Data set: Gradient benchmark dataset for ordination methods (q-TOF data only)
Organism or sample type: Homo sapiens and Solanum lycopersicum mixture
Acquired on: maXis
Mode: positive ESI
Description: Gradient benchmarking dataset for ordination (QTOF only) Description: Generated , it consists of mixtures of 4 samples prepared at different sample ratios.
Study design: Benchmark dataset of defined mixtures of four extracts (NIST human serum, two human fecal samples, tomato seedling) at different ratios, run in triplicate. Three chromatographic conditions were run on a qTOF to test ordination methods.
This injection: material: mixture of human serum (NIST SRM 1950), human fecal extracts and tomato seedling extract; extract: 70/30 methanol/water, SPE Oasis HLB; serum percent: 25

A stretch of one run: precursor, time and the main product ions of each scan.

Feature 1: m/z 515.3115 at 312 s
261.220(999)
135.116(334)
149.131(274)
121.101(269)
107.084(264)
243.210(238)
109.100(203)
335.257(202)
173.133(197)
262.224(191)
187.147(172)
159.115(160)
95.084(155)
145.099(151)
163.147(147)
161.132(136)
93.067(133)
131.083(133)
147.116(129)
123.115(126)
119.083(121)
133.101(116)
117.069(100)
279.233(97)
105.068(78)
137.130(75)
336.259(73)
177.163(71)

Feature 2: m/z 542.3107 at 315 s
184.072(999)
483.247(380)
104.105(285)
146.980(105)
484.252(88)
337.273(76)
124.997(49)

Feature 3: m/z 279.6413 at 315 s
184.072(999)
190.963(530)
104.105(518)
216.978(429)
124.998(315)
136.930(302)
149.011(286)
112.989(262)
162.942(247)
172.951(235)
180.955(172)
192.957(169)
198.967(157)
154.942(145)
118.922(136)
95.083(105)
131.003(105)
105.109(92)
258.042(87)
228.978(84)
86.094(73)
240.107(72)
210.966(71)
98.982(70)
91.053(61)
150.039(60)
181.025(58)
163.014(57)

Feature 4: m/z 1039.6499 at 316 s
520.339(999)
184.072(376)
521.342(252)
104.106(171)
502.330(66)
1039.663(51)
522.345(45)
595.242(40)

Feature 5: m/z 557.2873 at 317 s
313.274(999)
239.237(571)
314.276(210)
257.247(164)
240.241(113)
109.100(104)
95.083(82)
191.000(61)
221.226(57)
123.116(54)
184.072(43)

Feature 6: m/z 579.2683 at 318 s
353.265(999)
354.269(249)
249.002(160)
230.992(97)
212.983(54)
341.048(43)

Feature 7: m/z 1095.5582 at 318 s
539.288(999)
239.236(281)
540.291(254)
313.273(114)
541.288(80)
191.000(71)

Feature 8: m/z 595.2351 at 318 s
300.990(999)
282.979(680)
331.216(428)
264.969(425)
313.206(205)
201.007(179)
369.231(152)
246.960(143)
219.018(136)
375.025(128)
182.998(126)
535.224(125)
301.996(108)
387.245(104)
577.235(102)
357.019(89)
162.991(82)
283.983(80)
295.193(72)
240.974(71)
302.989(65)
296.203(64)
305.998(64)
161.011(62)
198.957(54)
179.022(53)
260.994(52)
236.972(51)

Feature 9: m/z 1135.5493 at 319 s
579.280(999)
353.266(792)
580.284(252)
354.269(143)
581.283(66)
249.002(41)

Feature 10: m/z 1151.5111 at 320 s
595.245(999)
596.250(304)
613.255(127)
597.255(94)
925.528(56)
614.265(53)

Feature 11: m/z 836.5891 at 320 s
836.597(999)
253.196(130)
157.101(66)
818.591(62)
819.614(55)
135.113(46)
147.114(45)
121.102(44)
114.089(37)
254.190(36)
261.220(34)
131.084(30)
149.019(30)
123.122(28)
161.098(27)
369.240(27)
156.066(25)
197.133(25)
261.154(24)
133.106(23)

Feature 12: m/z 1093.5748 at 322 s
539.288(999)
537.302(661)
239.236(227)
540.291(190)
538.304(175)
313.272(104)
191.002(44)
209.012(41)

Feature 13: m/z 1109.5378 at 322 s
595.245(999)
596.250(324)
313.272(241)
597.247(153)
613.252(142)
239.235(131)
331.285(85)
539.290(47)
553.284(40)

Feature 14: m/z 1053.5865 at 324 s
537.302(999)
184.071(590)
539.292(371)
538.305(359)
496.336(204)
497.333(115)
540.294(114)
537.224(101)
185.070(80)
239.237(79)
97.028(40)

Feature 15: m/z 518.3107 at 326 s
184.072(999)
313.273(392)
146.980(352)
459.247(165)
104.105(141)
314.277(88)
124.999(57)
86.093(48)
257.246(44)

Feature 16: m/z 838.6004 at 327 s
255.211(999)
820.614(261)
161.131(258)
261.222(247)
256.216(201)
114.090(191)
821.610(155)
695.488(118)
173.132(108)
147.116(107)
159.117(105)
184.072(89)
423.272(80)
126.125(79)
121.100(68)
273.222(66)
822.618(61)
145.102(58)
104.106(58)
105.069(49)
127.113(48)
109.099(45)
696.490(42)
95.084(41)
243.214(41)
405.265(40)

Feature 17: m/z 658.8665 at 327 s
416.350(999)
417.358(556)
161.134(543)
313.273(483)
649.875(422)
239.238(358)
255.213(346)
650.865(265)
650.364(234)
601.256(231)
159.120(218)
147.116(196)
145.047(181)
587.314(180)
314.275(179)
121.101(160)
107.084(158)
127.039(156)
587.809(140)
162.136(136)
173.136(133)
261.224(124)
126.129(119)
479.133(109)
145.101(108)
109.098(104)
114.091(103)
257.245(101)

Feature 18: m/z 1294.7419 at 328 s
416.352(999)
255.209(612)
398.339(346)
423.277(287)
838.621(251)
417.350(245)
261.219(227)
273.219(221)
405.264(195)
145.049(185)
839.617(184)
256.216(129)
399.346(121)
369.249(117)
695.482(95)
424.281(93)
184.072(92)
144.138(90)
173.134(80)
387.258(78)
104.105(78)
351.230(71)
127.037(71)
114.089(70)
1133.719(62)
1162.736(62)
115.036(57)
416.274(57)

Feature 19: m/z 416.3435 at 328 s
161.131(999)
273.221(774)
255.211(756)
398.342(472)
107.085(235)
256.214(234)
399.343(223)
126.126(210)
145.098(168)
274.224(165)
147.116(145)
184.072(123)
199.148(114)
173.129(107)
295.195(101)
133.099(98)
164.112(95)
213.168(92)
151.108(86)
313.205(86)
140.064(80)
109.094(80)
162.133(78)
216.975(73)
182.089(69)
235.130(69)
124.107(64)
114.087(63)

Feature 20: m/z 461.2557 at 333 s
335.258(999)
336.260(274)
155.008(191)
127.014(188)
95.084(160)
98.983(153)
93.068(146)
109.099(136)
183.043(104)
135.119(96)
173.134(88)
261.220(87)
107.082(84)
161.130(83)
201.053(72)
96.088(71)
121.097(64)
81.053(63)
149.095(61)
135.081(59)
105.069(57)
123.113(55)
187.146(55)
81.068(53)
131.085(49)
171.030(49)
150.136(46)
129.068(42)

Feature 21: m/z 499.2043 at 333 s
184.072(999)
317.177(178)
218.993(169)
335.183(135)
200.984(122)
185.076(113)
471.185(82)
481.203(49)
182.971(45)
257.012(42)

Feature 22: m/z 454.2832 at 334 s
313.273(999)
314.277(221)
282.279(180)
155.009(83)
283.282(68)

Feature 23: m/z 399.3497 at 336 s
296.293(999)
297.298(162)
115.960(107)
116.971(66)
339.221(60)
375.965(60)
133.969(58)
337.211(48)
247.933(47)
131.972(40)

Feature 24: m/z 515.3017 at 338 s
459.249(999)
104.105(399)
313.272(315)
146.980(127)
478.328(120)
216.979(98)
184.074(49)
460.254(45)

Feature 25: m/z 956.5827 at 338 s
496.340(999)
184.073(429)
497.342(272)
104.106(262)
518.326(107)
478.324(101)
459.250(49)

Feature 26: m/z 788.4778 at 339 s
459.249(999)
518.321(723)
104.105(581)
184.074(526)
519.321(237)
313.276(182)
460.248(131)
496.347(118)
161.128(109)
185.079(99)
478.330(94)
497.344(86)
335.255(83)
568.411(72)
129.100(71)
570.271(69)

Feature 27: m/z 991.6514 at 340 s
496.339(999)
497.342(255)
184.073(205)
104.105(89)
478.329(46)

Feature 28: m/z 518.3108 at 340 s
459.248(999)
104.105(340)
313.273(260)
146.981(220)
460.251(211)
314.277(62)
184.073(50)
478.331(48)

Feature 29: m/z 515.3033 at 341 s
459.247(999)
104.105(551)
313.272(314)
146.981(189)
478.329(140)
184.072(91)
216.977(82)
240.099(56)
449.199(47)
314.279(43)
460.251(43)
334.960(43)
86.095(42)

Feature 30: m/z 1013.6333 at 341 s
518.322(999)
459.247(422)
104.105(296)
519.326(234)
460.250(91)
496.341(55)
520.328(45)

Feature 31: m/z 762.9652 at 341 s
104.105(999)
459.249(454)
518.322(349)
478.325(239)
184.072(186)
105.107(125)
496.339(123)
478.262(90)
519.328(83)
313.271(76)
86.094(61)
515.312(58)
460.250(58)
240.099(56)
459.193(53)
534.291(50)

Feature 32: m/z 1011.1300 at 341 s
518.322(999)
459.250(440)
104.105(421)
519.325(177)
460.249(100)
496.334(69)
184.072(57)

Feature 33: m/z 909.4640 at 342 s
104.104(999)
518.322(842)
681.345(656)
459.245(582)
184.073(350)
682.355(310)
496.342(303)
509.263(245)
568.341(219)
907.501(204)
510.266(182)
519.309(164)
86.094(161)
210.154(144)
105.106(136)
486.269(134)
748.428(133)
478.335(128)

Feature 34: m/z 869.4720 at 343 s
335.258(999)
545.383(889)
211.132(768)
429.216(450)
285.169(403)
689.430(291)
336.262(258)
193.121(256)
546.376(245)
267.165(232)
527.370(189)
518.321(173)
261.219(166)
309.167(131)
459.241(128)
147.112(127)
107.085(124)
690.431(115)
149.093(107)
337.263(101)
227.123(99)
181.121(94)
109.026(85)
104.104(84)
487.232(82)
333.241(81)
205.158(80)
355.170(80)

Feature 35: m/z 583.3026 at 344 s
339.288(999)
265.251(960)
247.240(502)
558.020(331)
266.252(230)
121.099(223)
135.119(208)
97.101(183)
248.245(152)
123.116(147)
340.295(126)
104.102(114)
109.104(88)
95.083(82)
163.149(79)
191.001(78)
149.133(74)
273.967(70)
110.104(67)
191.176(63)
459.247(62)
150.135(61)
115.078(60)
279.117(60)
113.099(57)
435.146(55)
206.193(55)
97.062(54)

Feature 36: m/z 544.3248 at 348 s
184.074(999)
146.980(190)
339.292(109)
104.106(101)
340.287(83)
485.267(65)
124.998(56)
258.110(49)

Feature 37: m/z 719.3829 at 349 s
491.263(999)
469.206(366)
492.265(289)
307.224(151)
251.127(124)
470.207(81)
285.103(79)
243.086(77)
203.050(73)
717.458(66)
717.379(59)
493.270(51)
184.069(49)
717.347(48)

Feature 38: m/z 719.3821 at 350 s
491.261(999)
469.205(418)
492.266(256)
251.122(139)
307.228(130)
285.100(123)
470.200(120)
121.099(95)
267.088(72)
308.224(62)
211.131(53)
469.288(48)
491.198(43)

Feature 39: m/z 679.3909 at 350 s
211.132(999)
307.226(992)
193.121(730)
517.350(417)
285.099(296)
121.100(260)
285.169(200)
308.232(193)
212.134(182)
429.214(182)
518.353(170)
215.179(161)
175.111(156)
147.114(149)
267.158(146)
661.390(139)
133.100(136)
233.189(131)
135.116(128)
194.121(113)
157.103(110)
181.120(101)
131.085(96)
165.128(94)
355.177(94)
145.102(80)
93.069(78)
173.130(71)

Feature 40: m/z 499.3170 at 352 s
184.073(999)
104.105(187)
337.273(153)
109.100(103)
185.076(92)
263.235(89)
97.025(86)
127.037(67)
101.022(54)
338.276(53)
124.999(51)
133.099(47)
91.052(46)
236.147(46)

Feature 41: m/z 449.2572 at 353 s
337.272(999)
112.998(240)
338.276(199)
169.026(110)
263.239(90)
95.083(83)
121.101(80)
109.099(66)
187.037(63)
245.228(58)
133.101(56)
147.115(48)
105.068(45)
175.148(43)
93.068(43)

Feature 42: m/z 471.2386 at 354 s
337.273(999)
134.980(520)
338.276(218)
209.016(195)
95.085(98)
109.101(96)
149.134(83)
107.085(81)
175.144(79)
121.101(79)
193.158(72)
337.209(72)
131.972(65)
280.942(65)
123.118(61)
360.255(60)
123.079(59)
105.070(57)
134.955(57)
455.187(57)
263.232(56)
207.173(55)
197.080(54)
359.258(53)
91.052(52)
113.056(49)

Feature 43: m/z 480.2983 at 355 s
339.290(999)
340.293(309)
308.294(250)
216.062(55)
309.290(51)
340.251(47)
173.018(47)
155.012(47)
265.249(45)
95.082(42)

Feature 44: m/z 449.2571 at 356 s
337.274(999)
112.998(470)
169.025(262)
338.276(206)
95.085(145)
109.100(91)
263.238(77)
147.118(67)
121.099(66)
105.068(60)
187.037(58)
93.068(53)
119.083(52)
133.099(51)
175.146(45)
161.132(45)
107.083(42)
163.147(41)
339.283(40)

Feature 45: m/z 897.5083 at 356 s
337.273(999)
338.276(191)
169.026(134)
339.282(42)

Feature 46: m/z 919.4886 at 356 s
471.248(999)
337.274(329)
472.247(281)
134.980(156)
359.254(91)
473.251(77)
622.033(61)
338.276(48)

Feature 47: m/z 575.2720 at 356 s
455.338(999)
456.340(455)
495.313(381)
265.099(229)
195.066(204)
455.287(192)
451.295(188)
456.305(177)
403.105(171)
573.037(171)
319.198(165)
125.084(163)
142.932(159)
195.099(159)

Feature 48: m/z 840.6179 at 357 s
255.209(999)
104.105(482)
361.272(388)
425.294(384)
335.239(360)
256.218(345)
263.236(329)
137.101(317)
161.132(309)
522.361(309)
532.745(306)
596.114(302)
697.519(302)

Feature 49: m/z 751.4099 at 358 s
491.259(999)
283.150(390)
501.231(340)
492.278(211)
307.226(193)
437.196(181)
589.363(177)
95.086(174)
243.086(165)
488.223(159)
203.185(158)
735.398(158)
361.233(154)
308.233(149)
601.095(145)

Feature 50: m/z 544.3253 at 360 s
485.262(999)
104.106(459)
184.073(269)
486.266(230)
339.287(194)
146.980(176)
340.293(77)
504.343(41)

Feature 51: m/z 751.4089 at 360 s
491.259(999)
283.152(433)
501.230(382)
104.107(230)
184.071(230)
492.263(212)
307.234(175)
571.346(141)
502.236(124)
308.230(107)
522.345(94)
145.099(90)
281.175(90)
86.096(78)
185.117(78)
288.953(75)
568.803(69)
339.291(66)
